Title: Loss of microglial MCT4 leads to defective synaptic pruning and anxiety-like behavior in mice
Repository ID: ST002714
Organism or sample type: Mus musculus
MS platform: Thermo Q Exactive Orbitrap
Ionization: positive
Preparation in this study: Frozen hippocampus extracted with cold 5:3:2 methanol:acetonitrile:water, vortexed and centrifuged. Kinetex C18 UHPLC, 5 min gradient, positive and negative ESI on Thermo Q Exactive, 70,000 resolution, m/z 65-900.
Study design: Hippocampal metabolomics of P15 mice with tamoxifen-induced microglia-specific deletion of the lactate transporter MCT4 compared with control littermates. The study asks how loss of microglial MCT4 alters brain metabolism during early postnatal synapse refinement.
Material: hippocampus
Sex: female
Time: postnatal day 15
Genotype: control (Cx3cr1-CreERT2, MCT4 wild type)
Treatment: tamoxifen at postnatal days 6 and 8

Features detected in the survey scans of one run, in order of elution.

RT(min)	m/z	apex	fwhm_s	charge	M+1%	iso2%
0.56	212.012	1.2e5	5	-	-	-
0.56	89.008	1.2e5	4	-	-	-
0.56	100.014	1.0e5	3	-	-	-
0.56	111.024	8.6e4	14	-	-	-
0.56	113.007	6.6e4	6	-	-	-
0.56	318.887	4.2e4	4	-	-	-
0.56	89.011	3.8e4	2	-	-	-
0.56	157.123	3.3e4	3	-	-	-
0.56	328.916	3.7e5	5	-	-	-
0.56	153.994	2.5e5	6	-	-	-
0.56	142.962	2.1e5	15	-	-	-
0.56	110.016	2.0e5	6	-	-	-
0.56	154.984	1.9e5	9	-	-	-
0.56	96.961	1.6e5	35	-	-	-
0.56	182.977	1.3e5	23	-	-	-
0.56	135.992	7.0e4	3	-	-	-
0.56	201.991	6.9e4	3	-	-	-
0.56	188.979	3.8e4	2	-	-	-
0.56	168.010	3.4e4	3	-	-	-
0.57	208.087	2.4e5	2	-	-	-
0.57	65.073	1.7e5	2	-	-	-
0.57	140.962	1.5e5	4	-	-	-
0.57	210.085	1.3e5	1	-	-	-
0.57	160.181	8.7e4	2	-	-	-
0.57	147.163	6.9e4	1	-	-	-
0.57	188.458	5.5e4	6	-	-	-
0.57	166.991	5.1e4	4	-	-	-
0.57	77.999	6.9e5	6	-	-	-
0.57	88.509	4.1e5	3	-	-	-
0.57	287.889	4.1e5	7	-	-	-
0.57	72.937	2.9e5	3	-	-	-
0.57	112.112	2.6e5	2	-	-	-
0.57	154.985	1.7e5	5	-	-	-
0.57	182.979	1.3e5	15	-	-	-
0.57	182.994	1.2e5	15	-	-	-
0.57	130.978	7.3e4	5	-	-	-
0.57	77.001	6.5e4	6	-	-	-
0.57	184.990	5.7e4	8	-	-	-
0.57	119.025	5.2e4	6	-	-	-
0.58	79.520	1.1e5	2	-	-	-
0.58	331.915	6.2e4	4	-	-	-
0.58	187.964	4.3e4	19	-	-	-
0.58	138.991	3.9e4	2	-	-	-
0.58	78.501	3.8e4	4	-	-	-
0.59	74.032	6.6e5	1	-	-	-
0.59	118.968	1.4e5	4	-	-	-
0.59	92.541	1.0e5	2	-	-	-
0.59	91.543	6.2e5	2	-	-	-
0.59	84.011	3.9e5	2	-	-	-
0.59	149.598	3.5e5	2	-	-	-
0.59	84.038	3.3e5	2	-	-	-
0.59	90.507	2.5e5	4	-	-	-
0.59	179.991	2.2e5	2	-	-	-
0.59	86.993	1.6e5	2	-	-	-
0.59	122.521	1.6e5	2	-	-	-
0.59	71.530	1.4e5	1	-	-	-
0.59	91.006	1.3e5	2	-	-	-
0.59	155.502	1.2e5	2	-	-	-
0.59	244.947	8.8e4	2	-	-	-
0.59	225.996	8.4e4	2	-	-	-
0.59	101.509	8.2e4	5	-	-	-
0.59	80.035	7.4e4	2	-	-	-
0.60	192.062	7.4e5	2	-	-	-
0.60	95.546	6.8e5	2	-	-	-
0.60	255.939	6.8e5	2	1	16	14
0.60	265.016	6.5e5	2	1	19	24
0.60	296.966	6.2e5	2	1	16	12
0.60	169.046	6.2e5	2	1	12	16
0.60	203.007	5.6e5	2	-	-	-
0.60	242.000	5.6e5	2	1	23	32
0.60	142.052	4.7e5	2	-	-	-
0.60	114.559	4.4e5	2	-	-	-
0.60	74.034	3.9e5	1	-	-	-
0.60	111.010	3.8e5	2	-	-	-
0.60	207.986	3.6e5	2	-	-	-
0.60	165.068	3.5e5	2	-	-	-
0.60	157.989	3.3e5	3	-	-	-
0.60	105.003	3.2e5	2	-	-	-
0.60	103.050	3.0e5	3	-	-	-
0.60	239.967	2.7e5	2	-	-	-
0.60	273.949	2.6e5	2	-	-	-
0.60	186.981	2.5e5	6	-	-	-
0.60	126.595	2.1e5	2	-	-	-
0.60	280.993	1.7e5	2	-	-	-
0.60	134.973	1.5e5	2	-	-	-
0.60	96.535	1.5e5	1	-	-	-
0.60	85.076	1.4e5	3	-	-	-
0.60	257.977	1.4e5	2	-	-	-
0.60	165.051	1.3e5	2	-	-	-
0.60	144.957	1.3e5	2	-	-	-
0.60	139.035	1.2e5	2	-	-	-
0.60	215.994	1.2e5	2	-	-	-
0.60	161.970	1.1e5	5	-	-	-
0.60	146.497	1.1e5	2	-	-	-
0.60	157.046	1.1e5	2	-	-	-
0.60	159.150	1.0e5	2	-	-	-
0.60	162.967	1.0e5	2	-	-	-
0.60	142.035	8.9e4	1	-	-	-
0.60	65.011	8.3e4	1	-	-	-
0.60	91.505	8.3e4	6	-	-	-
0.60	139.528	7.5e4	1	-	-	-
0.60	141.994	6.9e4	2	-	-	-
0.60	117.594	6.8e4	2	-	-	-
0.60	159.017	5.9e4	1	-	-	-
0.60	168.445	5.1e4	2	-	-	-
0.60	185.984	4.5e5	3	-	-	-
0.60	109.076	2.6e5	2	-	-	-
0.60	181.988	2.5e5	7	-	-	-
0.60	190.980	2.1e5	2	-	-	-
0.60	180.062	1.5e5	2	-	-	-
0.60	133.975	1.5e5	6	-	-	-
0.60	192.976	1.3e5	2	-	-	-
0.60	139.098	1.3e5	2	-	-	-
0.60	81.069	1.1e5	3	-	-	-
0.60	194.060	1.1e5	2	-	-	-
0.60	99.044	7.9e4	2	-	-	-
0.60	323.927	7.3e4	2	-	-	-
0.60	112.087	7.2e4	2	-	-	-
0.60	107.040	6.6e4	1	-	-	-
0.61	109.579	1.4e5	1	-	-	-
0.61	149.953	1.3e5	2	-	-	-
0.61	131.534	1.1e5	6	-	-	-
0.61	136.062	9.4e4	3	-	-	-
0.61	194.975	8.5e4	2	-	-	-
0.61	167.964	7.4e4	3	-	-	-
0.61	133.097	7.7e5	1	-	-	-
0.61	241.130	7.4e5	2	-	-	-
0.61	161.129	7.4e5	2	-	-	-
0.61	198.088	6.8e5	1	-	-	-
0.61	224.103	6.7e5	2	-	-	-
0.61	298.097	6.2e5	1	-	-	-
0.61	116.071	4.5e5	1	-	-	-
0.61	182.056	3.6e5	2	-	-	-
0.61	129.102	3.3e5	1	-	-	-
0.61	114.562	2.8e5	1	-	-	-
0.61	113.057	2.4e5	2	-	-	-
0.61	229.155	2.3e5	2	-	-	-
0.61	121.570	2.1e5	2	-	-	-
0.61	298.188	1.5e5	2	-	-	-
0.61	70.065	8.4e4	2	-	-	-
0.62	178.059	7.8e5	1	-	-	-
0.62	304.895	6.3e5	2	-	-	-
0.62	200.041	4.7e5	2	-	-	-
0.62	236.907	3.4e5	2	-	-	-
0.62	220.935	1.9e5	2	-	-	-
0.62	185.069	1.6e5	1	-	-	-
0.62	204.957	1.3e5	2	-	-	-
0.62	193.974	1.0e5	2	-	-	-
0.62	216.015	7.8e5	2	-	-	-
0.62	320.869	7.8e5	2	-	-	-
0.62	223.025	5.0e5	2	-	-	-
0.62	205.155	3.8e5	2	-	-	-
0.62	268.855	3.5e5	2	-	-	-
0.62	388.856	3.3e5	2	-	-	-
0.62	404.830	3.1e5	1	-	-	-
0.62	252.882	2.8e5	2	-	-	-
0.62	456.843	2.7e5	1	-	-	-
0.62	372.882	2.3e5	1	-	-	-
0.62	197.101	2.1e5	2	-	-	-
0.62	540.805	1.7e5	1	-	-	-
0.63	580.770	7.8e5	1	-	-	-
0.63	798.708	7.6e5	1	-	-	-
0.63	158.964	7.4e5	1	-	-	-
0.63	378.901	7.0e5	1	-	-	-
0.63	698.773	6.8e5	1	-	-	-
0.63	648.757	6.5e5	1	-	-	-
0.63	782.734	6.5e5	1	-	-	-
0.63	614.811	6.4e5	1	-	-	-
0.63	336.843	6.2e5	2	-	-	-
0.63	564.796	6.1e5	1	-	-	-
0.63	170.093	5.7e5	3	-	-	-
0.63	231.989	5.3e5	1	-	-	-
0.63	530.849	4.8e5	1	-	-	-
0.63	213.075	4.5e5	2	-	-	-
0.63	716.745	4.4e5	1	-	-	-
0.63	352.816	4.4e5	1	-	-	-
0.63	866.695	4.2e5	1	-	-	-
0.63	328.885	3.8e5	1	-	-	-
0.63	766.760	3.7e5	1	-	-	-
0.63	194.033	3.6e5	2	-	-	-
0.63	632.784	3.6e5	1	-	-	-
0.63	278.870	3.5e5	1	-	-	-
0.63	446.888	3.5e5	1	-	-	-
0.63	235.057	3.3e5	1	-	-	-
0.63	682.799	3.2e5	1	-	-	-
0.63	850.721	3.1e5	1	-	-	-
0.63	548.822	3.1e5	1	-	-	-
0.63	251.031	3.0e5	1	-	-	-
0.63	246.181	3.0e5	2	-	-	-
0.63	108.949	3.0e5	1	-	-	-
0.63	488.792	2.8e5	1	-	-	-
0.63	396.872	2.5e5	1	-	-	-
0.63	598.837	2.2e5	1	-	-	-
0.63	420.804	2.1e5	1	-	-	-
0.63	556.780	2.0e5	1	-	-	-
0.63	284.137	1.9e5	2	-	-	-
0.63	367.964	1.7e5	1	-	-	-
0.63	504.765	1.6e5	1	-	-	-
0.63	299.976	1.6e5	1	-	-	-
0.63	572.753	1.5e5	1	-	-	-
0.63	166.951	1.1e5	1	-	-	-
0.63	65.061	9.1e4	2	-	-	-
0.63	212.852	8.7e4	1	-	-	-
0.63	664.732	7.1e5	1	-	-	-
0.63	201.089	3.6e5	2	-	-	-
0.64	265.112	3.4e5	1	-	-	-
0.64	260.197	1.6e5	1	-	-	-
0.65	254.019	5.1e5	1	-	-	-
0.65	187.958	3.8e5	1	-	-	-
0.65	238.045	3.4e5	1	-	-	-
0.65	261.031	1.7e5	1	-	-	-
0.65	289.023	7.7e5	3	-	-	-
0.65	414.037	7.5e5	2	-	-	-
0.65	288.992	7.2e5	2	-	-	-
0.65	331.070	5.7e5	2	-	-	-
0.65	430.012	5.6e5	2	-	-	-
0.65	451.964	5.6e5	2	-	-	-
0.65	399.145	5.2e5	2	-	-	-
0.65	288.095	5.1e5	1	-	-	-
0.65	419.087	4.6e5	2	-	-	-
0.65	347.044	4.3e5	1	-	-	-
0.65	400.029	4.2e5	2	-	-	-
0.65	304.997	3.9e5	2	-	-	-
0.65	561.003	3.7e5	2	-	-	-
0.66	304.956	8.0e5	2	-	-	-
0.66	231.065	7.7e5	1	-	-	-
0.66	216.063	6.5e5	3	-	-	-
0.66	392.056	6.1e5	2	-	-	-
0.66	132.520	5.9e5	3	-	-	-
0.66	525.099	5.5e5	1	-	-	-
0.66	80.050	5.3e5	2	-	-	-
0.66	376.051	5.1e5	2	-	-	-
0.66	501.065	4.9e5	2	-	-	-
0.66	345.983	4.5e5	2	-	-	-
0.66	416.004	4.0e5	1	-	-	-
0.66	214.059	3.3e5	2	-	-	-
0.66	253.032	3.0e5	2	-	-	-
0.66	288.984	2.6e5	2	-	-	-
0.66	325.093	2.6e5	1	-	-	-
0.66	538.125	2.4e5	2	-	-	-
0.66	360.005	2.2e5	2	-	-	-
0.66	447.068	2.0e5	2	-	-	-
0.66	289.079	7.1e5	2	-	-	-
0.66	74.024	6.3e5	2	-	-	-
0.66	294.129	5.7e5	1	-	-	-
0.66	539.109	5.3e5	2	-	-	-
0.66	108.011	4.6e5	3	-	-	-
0.66	545.143	4.5e5	1	-	-	-
0.66	131.034	4.5e5	2	-	-	-
0.66	452.008	4.4e5	2	-	-	-
0.66	165.509	3.7e5	2	-	-	-
0.67	140.507	7.3e5	3	-	-	-
0.67	191.103	7.1e5	2	-	-	-
0.67	157.061	6.8e5	2	-	-	-
0.67	539.052	5.6e5	2	-	-	-
0.67	420.072	5.5e5	2	-	-	-
0.67	144.028	4.4e5	3	-	-	-
0.67	125.000	4.1e5	2	-	-	-
0.67	561.061	3.9e5	2	-	-	-
0.67	420.015	3.9e5	2	-	-	-
0.67	283.045	3.8e5	2	-	-	-
0.67	127.022	3.5e5	2	-	-	-
0.67	235.093	2.1e5	2	-	-	-
0.67	115.050	6.8e5	2	-	-	-
0.67	123.515	6.4e5	3	-	-	-
0.67	121.012	5.3e5	3	-	-	-
0.67	449.073	5.2e5	2	-	-	-
0.67	122.027	4.8e5	1	-	-	-
0.67	326.948	3.9e5	1	-	-	-
0.67	295.057	3.8e5	2	-	-	-
0.67	207.998	3.7e5	3	-	-	-
0.67	326.995	3.6e5	2	-	-	-
0.67	346.041	3.1e5	2	-	-	-
0.67	246.022	3.0e5	3	-	-	-
0.67	264.143	2.2e5	1	-	-	-
0.67	326.011	2.0e5	2	-	-	-
0.68	279.048	4.6e5	3	-	-	-
0.68	362.013	3.7e5	4	-	-	-
0.68	789.131	3.4e5	2	-	-	-
0.68	298.993	1.6e5	4	-	-	-
0.68	332.095	8.1e5	1	-	-	-
0.68	152.014	6.5e5	3	-	-	-
0.68	204.996	5.7e5	3	-	-	-
0.68	110.522	5.1e5	4	-	-	-
0.68	274.092	4.6e5	3	-	-	-
0.68	201.991	4.3e5	1	-	-	-
0.68	261.994	4.3e5	3	-	-	-
0.68	158.962	3.8e5	3	-	-	-
0.68	292.103	3.7e5	2	-	-	-
0.68	237.956	2.7e5	2	-	-	-
0.69	234.539	6.0e5	1	-	-	-
0.69	242.525	5.4e5	1	-	-	-
0.69	214.026	5.1e5	1	-	-	-
0.69	527.004	4.8e5	1	-	-	-
0.69	511.042	4.6e5	1	-	-	-
0.69	489.090	4.6e5	1	-	-	-
0.69	175.108	3.5e5	1	-	-	-
0.69	437.967	3.1e5	2	-	-	-
0.69	472.096	2.5e5	2	-	-	-
0.69	325.043	7.8e5	7	-	-	-
0.69	97.028	5.0e5	2	-	-	-
0.69	113.060	1.4e5	64	-	-	-
0.69	73.065	1.4e5	5	-	-	-
0.70	231.170	4.9e5	1	-	-	-
0.70	231.098	3.2e5	2	-	-	-
0.70	277.103	2.2e5	3	-	-	-
0.70	677.136	1.9e5	1	-	-	-
0.70	433.106	7.6e5	1	-	-	-
0.70	217.130	7.1e5	1	-	-	-
0.70	95.013	7.0e5	2	-	-	-
0.70	76.021	6.8e5	1	-	-	-
0.70	307.083	6.0e5	2	-	-	-
0.70	199.021	6.0e5	3	-	-	-
0.70	153.041	5.7e5	1	-	-	-
0.70	349.118	5.6e5	1	-	-	-
0.70	262.165	5.6e5	1	-	-	-
0.70	233.113	5.4e5	1	-	-	-
0.70	406.007	5.1e5	2	-	-	-
0.70	148.097	5.1e5	2	-	-	-
0.70	138.043	4.9e5	1	-	-	-
0.70	305.098	4.9e5	2	-	-	-
0.70	400.157	4.8e5	2	-	-	-
0.70	146.027	4.2e5	3	-	-	-
0.70	282.120	4.2e5	2	-	-	-
0.70	245.161	4.1e5	2	-	-	-
0.70	284.099	4.1e5	1	-	-	-
0.70	224.128	4.0e5	1	-	-	-
0.70	137.516	3.9e5	2	-	-	-
0.70	196.013	3.8e5	2	-	-	-
0.70	265.085	3.8e5	1	-	-	-
0.70	85.028	3.8e5	2	-	-	-
0.70	189.087	3.8e5	1	-	-	-
0.70	162.022	3.7e5	1	-	-	-
0.70	415.158	3.5e5	1	-	-	-
0.70	322.107	3.5e5	1	-	-	-
0.70	242.087	3.5e5	3	-	-	-
0.70	159.028	3.3e5	2	-	-	-
0.70	219.134	3.2e5	1	-	-	-
0.70	261.144	3.2e5	1	-	-	-
0.70	77.021	3.2e5	1	-	-	-
0.70	449.111	3.1e5	2	-	-	-
0.70	174.088	3.0e5	2	-	-	-
0.70	203.139	2.9e5	2	-	-	-
0.70	144.102	2.9e5	2	-	-	-
0.70	245.077	2.8e5	1	-	-	-
0.70	76.020	2.8e5	1	-	-	-
0.70	537.058	2.7e5	1	-	-	-
0.70	521.086	2.5e5	1	-	-	-
0.70	251.069	2.4e5	1	-	-	-
0.70	119.036	2.2e5	2	-	-	-
0.70	142.033	2.1e5	1	-	-	-
0.70	173.523	2.1e5	3	-	-	-
0.70	230.959	2.0e5	1	-	-	-
0.70	124.052	2.0e5	1	-	-	-
0.70	113.023	1.8e5	1	-	-	-
0.70	355.974	1.8e5	1	-	-	-
0.70	577.038	1.8e5	3	-	-	-
0.70	397.987	1.6e5	2	-	-	-
0.70	210.128	1.6e5	69	-	-	-
0.70	323.052	1.5e5	2	-	-	-
0.71	153.139	7.2e5	3	-	-	-
0.71	157.010	6.0e5	4	-	-	-
0.71	195.521	5.6e5	3	-	-	-
0.71	405.023	5.3e5	3	-	-	-
0.71	277.032	5.0e5	2	-	-	-
0.71	261.539	4.0e5	2	-	-	-
0.71	354.990	3.9e5	2	-	-	-
0.71	390.034	3.9e5	2	-	-	-
0.71	113.035	3.8e5	2	-	-	-
0.71	487.026	3.8e5	2	-	-	-
0.71	459.987	3.7e5	2	-	-	-
0.71	260.992	3.6e5	3	-	-	-
0.71	189.040	3.6e5	3	-	-	-
0.71	166.015	3.5e5	2	-	-	-
0.71	113.000	3.1e5	5	-	-	-
0.71	327.080	2.8e5	4	-	-	-
0.71	389.050	2.8e5	4	-	-	-
0.71	190.071	2.1e5	3	-	-	-
0.71	236.977	1.8e5	2	-	-	-
0.71	211.069	1.7e5	2	-	-	-
0.71	212.053	1.7e5	3	-	-	-
0.71	214.995	1.6e5	2	-	-	-
0.71	149.525	1.5e5	4	-	-	-
0.71	236.030	1.4e5	2	-	-	-
0.71	387.011	1.4e5	3	-	-	-
0.71	215.139	1.3e5	1	-	-	-
0.71	444.015	1.0e5	2	-	-	-
0.71	177.523	4.4e5	5	-	-	-
0.71	153.066	1.6e5	2	-	-	-
0.71	243.074	1.4e5	4	-	-	-
0.72	284.134	2.6e5	3	-	-	-
0.72	256.103	2.2e5	2	-	-	-
0.72	90.008	1.8e5	5	-	-	-
0.72	352.056	1.4e5	3	-	-	-
0.72	114.055	8.8e4	3	-	-	-
0.72	265.951	4.5e5	3	-	-	-
0.72	235.993	3.9e5	3	-	-	-
0.72	283.019	3.4e5	4	-	-	-
0.72	347.025	3.2e5	7	-	-	-
0.72	367.150	2.4e5	3	-	-	-
